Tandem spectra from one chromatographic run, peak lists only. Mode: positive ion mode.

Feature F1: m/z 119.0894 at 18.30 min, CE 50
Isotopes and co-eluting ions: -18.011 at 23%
**VERY STRONG (50-100%)** 52.6846 91.0540 93.2495

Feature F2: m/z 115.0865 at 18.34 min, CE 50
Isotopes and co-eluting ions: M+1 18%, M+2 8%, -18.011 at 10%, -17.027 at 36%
**WEAK (0-4%)** 44.0378 46.2467 47.1896 57.3637 60.5678
**MEDIUM (4-15%)** 115.0860
**VERY STRONG (50-100%)** 70.0650

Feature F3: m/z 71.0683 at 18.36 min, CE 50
**MEDIUM (4-15%)** 43.0484 46.0148 66.5294
**VERY STRONG (50-100%)** 71.0683

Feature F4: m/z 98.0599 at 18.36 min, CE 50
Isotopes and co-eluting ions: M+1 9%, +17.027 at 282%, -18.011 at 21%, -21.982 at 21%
**VERY STRONG (50-100%)** 70.0653 98.0603

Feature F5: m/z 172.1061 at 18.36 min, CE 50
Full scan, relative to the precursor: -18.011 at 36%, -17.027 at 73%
**VERY STRONG (50-100%)** 42.4702 71.5700 78.5362 82.2033 123.2655 126.1013 143.0767

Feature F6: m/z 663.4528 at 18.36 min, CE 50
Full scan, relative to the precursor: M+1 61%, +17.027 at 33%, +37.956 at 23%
**STRONG (15-50%)** 110.0595 199.1115 439.2039
**VERY STRONG (50-100%)** 327.0776 383.1407 495.2664

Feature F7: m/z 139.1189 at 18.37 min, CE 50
**VERY STRONG (50-100%)** 56.9721 68.0430 70.0651 139.1225

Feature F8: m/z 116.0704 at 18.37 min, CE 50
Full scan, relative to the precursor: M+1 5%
**STRONG (15-50%)** 116.0705
**VERY STRONG (50-100%)** 70.0650

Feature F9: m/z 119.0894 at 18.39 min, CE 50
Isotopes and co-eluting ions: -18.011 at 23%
**VERY STRONG (50-100%)** 59.0092 65.5404 70.9301 73.0842

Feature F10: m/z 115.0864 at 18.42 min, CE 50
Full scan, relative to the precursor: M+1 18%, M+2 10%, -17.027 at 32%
**MEDIUM (4-15%)** 47.9736 68.9659 115.0869
**VERY STRONG (50-100%)** 70.0650

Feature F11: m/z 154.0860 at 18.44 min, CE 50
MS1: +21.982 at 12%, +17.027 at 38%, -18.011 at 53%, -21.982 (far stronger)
**STRONG (15-50%)** 150.4010
**VERY STRONG (50-100%)** 154.0863

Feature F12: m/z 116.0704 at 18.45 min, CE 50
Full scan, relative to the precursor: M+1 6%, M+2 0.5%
**STRONG (15-50%)** 116.0705
**VERY STRONG (50-100%)** 70.0650

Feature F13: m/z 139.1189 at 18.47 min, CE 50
**VERY STRONG (50-100%)** 47.2083 58.3943 60.6138 62.7799 70.4517 72.4632 97.2977 139.1228

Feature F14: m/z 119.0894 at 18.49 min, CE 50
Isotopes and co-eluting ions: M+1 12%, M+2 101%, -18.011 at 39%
**VERY STRONG (50-100%)** 58.2817 61.1824 73.0843 107.6130 113.5540

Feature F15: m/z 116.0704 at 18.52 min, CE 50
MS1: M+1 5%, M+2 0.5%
**STRONG (15-50%)** 116.0705
**VERY STRONG (50-100%)** 70.0650

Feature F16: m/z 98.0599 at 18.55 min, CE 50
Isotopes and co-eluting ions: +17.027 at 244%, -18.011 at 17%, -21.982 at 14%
**VERY STRONG (50-100%)** 70.0649 98.0599

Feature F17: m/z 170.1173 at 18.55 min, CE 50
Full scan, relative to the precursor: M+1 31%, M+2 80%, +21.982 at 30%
**VERY STRONG (50-100%)** 42.6859 53.3831 70.0656 71.7579 87.1898 167.8948

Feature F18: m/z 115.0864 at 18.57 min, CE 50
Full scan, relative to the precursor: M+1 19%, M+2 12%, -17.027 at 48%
**WEAK (0-4%)** 61.0512
**MEDIUM (4-15%)** 115.0866
**VERY STRONG (50-100%)** 70.0651

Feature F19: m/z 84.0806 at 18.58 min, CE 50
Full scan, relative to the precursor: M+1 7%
**STRONG (15-50%)** 56.0494
**VERY STRONG (50-100%)** 84.0807

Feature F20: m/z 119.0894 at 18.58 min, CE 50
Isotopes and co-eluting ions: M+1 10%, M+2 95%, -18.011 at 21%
**VERY STRONG (50-100%)** 49.9935 71.8605 72.4010 74.9316

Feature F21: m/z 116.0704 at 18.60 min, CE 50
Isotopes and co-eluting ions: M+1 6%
**STRONG (15-50%)** 116.0706
**VERY STRONG (50-100%)** 70.0651

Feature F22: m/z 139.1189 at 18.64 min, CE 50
**VERY STRONG (50-100%)** 41.5502 42.8747 53.0448 88.0769 93.8075 105.8268

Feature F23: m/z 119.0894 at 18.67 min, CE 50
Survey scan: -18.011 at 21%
**VERY STRONG (50-100%)** 43.8768 45.4292 47.3043 59.6224 79.4088 91.0532

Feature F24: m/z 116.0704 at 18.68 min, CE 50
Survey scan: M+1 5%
**STRONG (15-50%)** 116.0706
**VERY STRONG (50-100%)** 70.0650

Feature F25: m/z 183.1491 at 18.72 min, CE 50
**STRONG (15-50%)** 84.0445
**VERY STRONG (50-100%)** 55.0540 70.0653 72.0811

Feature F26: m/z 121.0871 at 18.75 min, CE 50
**MEDIUM (4-15%)** 50.0098 68.0842
**STRONG (15-50%)** 56.0493 74.0786 93.0700 103.0543 104.0573
**VERY STRONG (50-100%)** 121.0838

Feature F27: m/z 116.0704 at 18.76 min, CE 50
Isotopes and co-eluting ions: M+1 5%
**STRONG (15-50%)** 116.0705
**VERY STRONG (50-100%)** 70.0650

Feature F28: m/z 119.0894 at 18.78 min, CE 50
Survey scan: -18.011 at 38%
**VERY STRONG (50-100%)** 45.2300 71.4094 72.6339 73.0840 87.7950 113.0179 113.7229

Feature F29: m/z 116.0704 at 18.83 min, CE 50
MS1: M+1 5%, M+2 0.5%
**STRONG (15-50%)** 116.0704
**VERY STRONG (50-100%)** 70.0650

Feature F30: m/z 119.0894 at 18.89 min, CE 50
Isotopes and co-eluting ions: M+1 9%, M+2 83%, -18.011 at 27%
**VERY STRONG (50-100%)** 52.4356 58.3293 60.4466 73.0840 95.3069 103.0546

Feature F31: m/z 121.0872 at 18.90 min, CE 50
**MEDIUM (4-15%)** 43.9062
**STRONG (15-50%)** 56.0496 74.0785 103.0541 104.0573
**VERY STRONG (50-100%)** 121.0844

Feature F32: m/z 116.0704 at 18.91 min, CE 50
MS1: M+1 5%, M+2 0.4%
**STRONG (15-50%)** 116.0705
**VERY STRONG (50-100%)** 70.0651

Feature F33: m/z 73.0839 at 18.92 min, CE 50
**VERY STRONG (50-100%)** 56.0575 73.0838

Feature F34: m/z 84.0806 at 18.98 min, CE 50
**STRONG (15-50%)** 56.0494
**VERY STRONG (50-100%)** 84.0807

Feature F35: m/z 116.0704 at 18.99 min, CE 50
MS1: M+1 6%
**STRONG (15-50%)** 116.0705
**VERY STRONG (50-100%)** 70.0650

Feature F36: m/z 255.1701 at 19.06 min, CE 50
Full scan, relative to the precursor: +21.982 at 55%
**VERY STRONG (50-100%)** 68.0826 86.0965 249.7684 255.1721

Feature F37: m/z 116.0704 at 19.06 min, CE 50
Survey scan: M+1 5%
**STRONG (15-50%)** 116.0705
**VERY STRONG (50-100%)** 70.0650

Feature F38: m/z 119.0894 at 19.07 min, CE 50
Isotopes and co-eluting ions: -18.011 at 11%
**VERY STRONG (50-100%)** 47.0337 55.2831 57.5112 73.0840 74.0604

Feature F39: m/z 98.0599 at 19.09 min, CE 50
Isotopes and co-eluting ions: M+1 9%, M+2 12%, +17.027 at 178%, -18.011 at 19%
**STRONG (15-50%)** 98.0601
**VERY STRONG (50-100%)** 70.0650

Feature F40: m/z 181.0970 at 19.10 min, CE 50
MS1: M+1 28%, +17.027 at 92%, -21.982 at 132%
**STRONG (15-50%)** 84.0445 125.0704 153.1391 162.1782
**VERY STRONG (50-100%)** 70.0650 181.0986

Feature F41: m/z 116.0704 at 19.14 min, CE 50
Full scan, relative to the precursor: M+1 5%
**STRONG (15-50%)** 116.0705
**VERY STRONG (50-100%)** 70.0651

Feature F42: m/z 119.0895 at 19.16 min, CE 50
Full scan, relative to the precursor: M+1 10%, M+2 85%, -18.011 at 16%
**VERY STRONG (50-100%)** 40.7627 60.2735 73.0838 103.0541

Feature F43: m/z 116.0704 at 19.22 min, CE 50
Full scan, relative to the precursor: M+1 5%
**STRONG (15-50%)** 116.0705
**VERY STRONG (50-100%)** 70.0650

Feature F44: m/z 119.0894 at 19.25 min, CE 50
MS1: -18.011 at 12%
**VERY STRONG (50-100%)** 51.2776 52.6092 58.4164 73.0838 75.6131 89.6742

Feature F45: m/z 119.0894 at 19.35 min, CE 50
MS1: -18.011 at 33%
**STRONG (15-50%)** 48.6186 50.4536
**VERY STRONG (50-100%)** 73.0842

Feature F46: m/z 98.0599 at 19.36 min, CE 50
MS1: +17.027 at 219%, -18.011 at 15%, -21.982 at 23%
**STRONG (15-50%)** 98.0598
**VERY STRONG (50-100%)** 70.0651

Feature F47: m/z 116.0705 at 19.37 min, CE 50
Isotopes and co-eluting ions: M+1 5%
**STRONG (15-50%)** 116.0705
**VERY STRONG (50-100%)** 70.0650

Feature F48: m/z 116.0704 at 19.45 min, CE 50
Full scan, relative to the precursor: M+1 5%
**STRONG (15-50%)** 116.0705
**VERY STRONG (50-100%)** 70.0650

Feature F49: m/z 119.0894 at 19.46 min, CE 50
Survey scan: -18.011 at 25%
**VERY STRONG (50-100%)** 41.0698 42.3028 44.9574 49.6146 58.8865 65.5667 67.2912 98.6110

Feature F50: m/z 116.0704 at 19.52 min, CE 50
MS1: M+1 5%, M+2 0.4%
**STRONG (15-50%)** 116.0705
**VERY STRONG (50-100%)** 70.0650

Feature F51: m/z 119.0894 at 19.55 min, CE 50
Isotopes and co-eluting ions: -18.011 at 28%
**VERY STRONG (50-100%)** 41.4126 72.6302 76.7630 103.0541 108.7152

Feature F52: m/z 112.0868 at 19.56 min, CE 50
**STRONG (15-50%)** 70.0650
**VERY STRONG (50-100%)** 84.0807 95.0604 112.0873

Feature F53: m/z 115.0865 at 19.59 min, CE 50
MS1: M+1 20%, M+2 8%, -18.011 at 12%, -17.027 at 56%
**WEAK (0-4%)** 56.0533 78.1807
**MEDIUM (4-15%)** 42.5450 42.8965 91.5139 115.0869
**VERY STRONG (50-100%)** 70.0651

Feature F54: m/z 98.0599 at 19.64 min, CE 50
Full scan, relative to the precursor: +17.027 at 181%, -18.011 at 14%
**STRONG (15-50%)** 98.0602
**VERY STRONG (50-100%)** 70.0650

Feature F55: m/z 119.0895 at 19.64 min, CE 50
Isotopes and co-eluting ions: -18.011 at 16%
**VERY STRONG (50-100%)** 73.0842 75.7749 80.9706 93.8024 102.2542 103.0548

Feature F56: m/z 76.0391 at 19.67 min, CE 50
**VERY STRONG (50-100%)** 47.9738 76.0394

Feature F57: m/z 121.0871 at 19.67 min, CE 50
**MEDIUM (4-15%)** 78.9835
**STRONG (15-50%)** 104.0578 104.0708
**VERY STRONG (50-100%)** 74.0786 121.0840

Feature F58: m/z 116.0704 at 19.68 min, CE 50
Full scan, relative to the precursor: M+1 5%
**STRONG (15-50%)** 116.0705
**VERY STRONG (50-100%)** 70.0650

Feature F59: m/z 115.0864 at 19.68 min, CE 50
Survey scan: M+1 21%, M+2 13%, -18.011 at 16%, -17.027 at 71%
**WEAK (0-4%)** 86.3073
**MEDIUM (4-15%)** 41.4813 48.2053 49.4582 60.7098 115.0860
**VERY STRONG (50-100%)** 70.0651

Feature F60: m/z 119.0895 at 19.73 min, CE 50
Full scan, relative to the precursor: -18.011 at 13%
**VERY STRONG (50-100%)** 56.7451 58.4460 89.1504 103.0542

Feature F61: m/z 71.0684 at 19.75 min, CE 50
**VERY STRONG (50-100%)** 71.0682

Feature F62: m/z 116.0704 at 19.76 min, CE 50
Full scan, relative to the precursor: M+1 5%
**STRONG (15-50%)** 116.0705
**VERY STRONG (50-100%)** 70.0650

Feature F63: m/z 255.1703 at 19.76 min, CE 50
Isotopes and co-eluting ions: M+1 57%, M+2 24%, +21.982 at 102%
**STRONG (15-50%)** 61.2004 65.0874 69.3059 70.9749 192.6148
**VERY STRONG (50-100%)** 70.0652 228.4195

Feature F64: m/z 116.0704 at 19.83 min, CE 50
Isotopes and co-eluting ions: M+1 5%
**STRONG (15-50%)** 116.0705
**VERY STRONG (50-100%)** 70.0651

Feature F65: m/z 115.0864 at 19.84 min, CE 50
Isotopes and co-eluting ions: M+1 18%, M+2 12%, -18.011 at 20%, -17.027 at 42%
**WEAK (0-4%)** 52.1628
**MEDIUM (4-15%)** 115.0867
**VERY STRONG (50-100%)** 70.0650

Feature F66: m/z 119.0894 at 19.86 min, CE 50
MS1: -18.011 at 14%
**VERY STRONG (50-100%)** 47.8971 59.0268 73.0841

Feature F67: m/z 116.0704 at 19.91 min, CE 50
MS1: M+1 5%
**STRONG (15-50%)** 116.0705
**VERY STRONG (50-100%)** 70.0650

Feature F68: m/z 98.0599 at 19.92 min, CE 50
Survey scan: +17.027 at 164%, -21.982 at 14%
**STRONG (15-50%)** 98.0601
**VERY STRONG (50-100%)** 70.0650

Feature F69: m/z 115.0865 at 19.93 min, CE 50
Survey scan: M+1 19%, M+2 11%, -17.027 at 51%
**MEDIUM (4-15%)** 45.9429 75.9065 115.0863
**VERY STRONG (50-100%)** 70.0650

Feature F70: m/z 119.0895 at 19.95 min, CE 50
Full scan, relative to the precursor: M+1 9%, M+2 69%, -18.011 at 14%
**VERY STRONG (50-100%)** 41.3143 56.0494 56.3132 87.2221 112.0656

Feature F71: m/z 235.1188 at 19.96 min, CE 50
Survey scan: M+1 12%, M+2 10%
**MEDIUM (4-15%)** 101.9100
**STRONG (15-50%)** 70.0651 82.0523
**VERY STRONG (50-100%)** 110.0711 235.1203

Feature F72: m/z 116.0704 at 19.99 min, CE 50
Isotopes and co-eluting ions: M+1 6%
**STRONG (15-50%)** 116.0705
**VERY STRONG (50-100%)** 70.0650

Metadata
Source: Escherichia coli
Instrument: Thermo Orbitrap Exploris 240
This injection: time: 4 h; dose: 4x MIC; strain: clinical isolate; material: culture supernatant
Project: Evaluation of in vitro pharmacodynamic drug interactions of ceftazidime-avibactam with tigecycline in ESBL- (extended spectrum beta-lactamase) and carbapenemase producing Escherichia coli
